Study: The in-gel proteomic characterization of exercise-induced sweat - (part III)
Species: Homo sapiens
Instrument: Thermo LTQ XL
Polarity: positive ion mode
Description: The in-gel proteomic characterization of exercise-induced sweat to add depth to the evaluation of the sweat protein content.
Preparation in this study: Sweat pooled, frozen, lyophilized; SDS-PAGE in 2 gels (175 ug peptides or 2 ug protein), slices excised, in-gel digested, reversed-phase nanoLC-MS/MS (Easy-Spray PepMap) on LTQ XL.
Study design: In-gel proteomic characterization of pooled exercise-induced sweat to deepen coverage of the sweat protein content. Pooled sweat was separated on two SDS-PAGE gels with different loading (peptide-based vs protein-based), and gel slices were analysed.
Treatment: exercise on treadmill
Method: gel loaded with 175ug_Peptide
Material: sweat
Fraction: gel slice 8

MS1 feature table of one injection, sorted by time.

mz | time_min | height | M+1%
879.418 | 17.22 | 3.7e3 | -
561.876 | 17.25 | 2.9e3 | -
627.823 | 17.31 | 2.8e3 | -
412.909 | 17.35 | 3.3e3 | -
494.849 | 17.43 | 4.7e3 | -
577.899 | 17.43 | 4.1e3 | -
673.288 | 17.43 | 3.5e3 | -
652.407 | 17.45 | 1.1e4 | -
658.424 | 17.54 | 9.4e3 | -
588.838 | 17.56 | 6.2e3 | -
628.786 | 17.64 | 4.7e3 | -
587.854 | 17.64 | 3.3e3 | -
615.464 | 17.72 | 6.6e3 | -
442.908 | 17.72 | 4.6e3 | -
614.809 | 17.72 | 3.8e3 | -
586.876 | 17.72 | 3.7e3 | -
452.881 | 17.72 | 3.3e3 | -
625.784 | 17.76 | 3.7e3 | -
376.887 | 17.76 | 3.6e3 | -
470.873 | 17.94 | 4.8e3 | -
767.274 | 18.06 | 3.7e3 | -
478.263 | 18.21 | 6.0e3 | -
524.251 | 18.29 | 5.2e3 | -
478.283 | 18.29 | 3.9e3 | -
657.258 | 18.29 | 3.4e3 | -
520.285 | 18.41 | 7.7e3 | -
590.224 | 18.41 | 5.8e3 | -
568.242 | 18.41 | 5.2e3 | -
803.245 | 18.41 | 3.6e3 | -
582.210 | 18.41 | 3.0e3 | -
673.227 | 18.41 | 2.9e3 | -
668.274 | 18.41 | 2.9e3 | -
581.276 | 18.49 | 9.1e3 | -
519.301 | 18.49 | 8.7e3 | -
723.353 | 18.49 | 7.1e3 | -
757.166 | 18.49 | 3.4e3 | -
380.227 | 18.49 | 2.7e3 | -
604.218 | 18.52 | 1.1e4 | 51
673.287 | 18.52 | 7.4e3 | -
602.235 | 18.52 | 4.3e3 | -
546.233 | 18.52 | 3.0e3 | -
739.318 | 18.52 | 3.0e3 | -
629.205 | 18.52 | 2.9e3 | -
694.246 | 18.52 | 2.7e3 | -
695.269 | 18.67 | 6.1e3 | -
571.249 | 18.67 | 3.7e3 | -
421.224 | 18.67 | 2.9e3 | -
591.232 | 18.72 | 1.1e4 | 33
835.183 | 18.72 | 6.1e3 | -
819.210 | 18.72 | 5.0e3 | -
515.310 | 18.72 | 3.4e3 | -
570.827 | 18.72 | 3.1e3 | -
606.771 | 18.72 | 2.2e3 | -
510.220 | 18.72 | 1.9e3 | -
667.270 | 18.85 | 1.0e4 | -
627.208 | 18.85 | 8.1e3 | -
847.391 | 18.85 | 5.7e3 | -
825.227 | 18.85 | 4.1e3 | -
422.208 | 18.85 | 3.8e3 | -
367.209 | 18.85 | 3.7e3 | -
468.912 | 18.85 | 3.4e3 | -
515.348 | 18.85 | 3.4e3 | -
564.247 | 18.85 | 2.8e3 | -
613.251 | 18.85 | 2.7e3 | -
438.250 | 18.93 | 7.2e3 | -
539.288 | 18.96 | 8.2e3 | -
580.253 | 18.96 | 6.4e3 | -
677.264 | 18.96 | 4.7e3 | -
682.234 | 18.96 | 3.5e3 | -
556.887 | 18.96 | 2.5e3 | -
509.217 | 19.11 | 8.7e3 | -
717.336 | 19.11 | 4.4e3 | -
626.200 | 19.11 | 3.6e3 | -
479.256 | 19.11 | 3.5e3 | -
482.856 | 19.11 | 2.9e3 | -
701.371 | 19.26 | 1.0e4 | 34
537.300 | 19.26 | 7.7e3 | -
357.067 | 19.26 | 3.9e3 | -
368.193 | 19.26 | 3.3e3 | -
547.842 | 19.26 | 2.9e3 | -
536.250 | 19.26 | 2.3e3 | -
1521.707 | 19.36 | 1.0e4 | -
575.259 | 19.36 | 9.7e3 | 24
381.211 | 19.36 | 9.4e3 | -
635.276 | 19.36 | 4.0e3 | -
493.244 | 19.36 | 3.9e3 | -
531.198 | 19.36 | 3.4e3 | -
711.234 | 19.36 | 3.4e3 | -
436.890 | 19.36 | 2.9e3 | -
362.853 | 19.36 | 2.8e3 | -
569.824 | 19.36 | 2.1e3 | -
402.246 | 19.46 | 6.0e3 | -
653.281 | 19.46 | 5.3e3 | -
883.391 | 19.46 | 3.9e3 | -
601.367 | 19.46 | 3.4e3 | -
662.178 | 19.46 | 1.9e3 | -
705.215 | 19.58 | 4.2e3 | -
421.224 | 19.58 | 3.3e3 | -
428.919 | 19.58 | 2.0e3 | -
517.337 | 19.95 | 8.6e3 | -
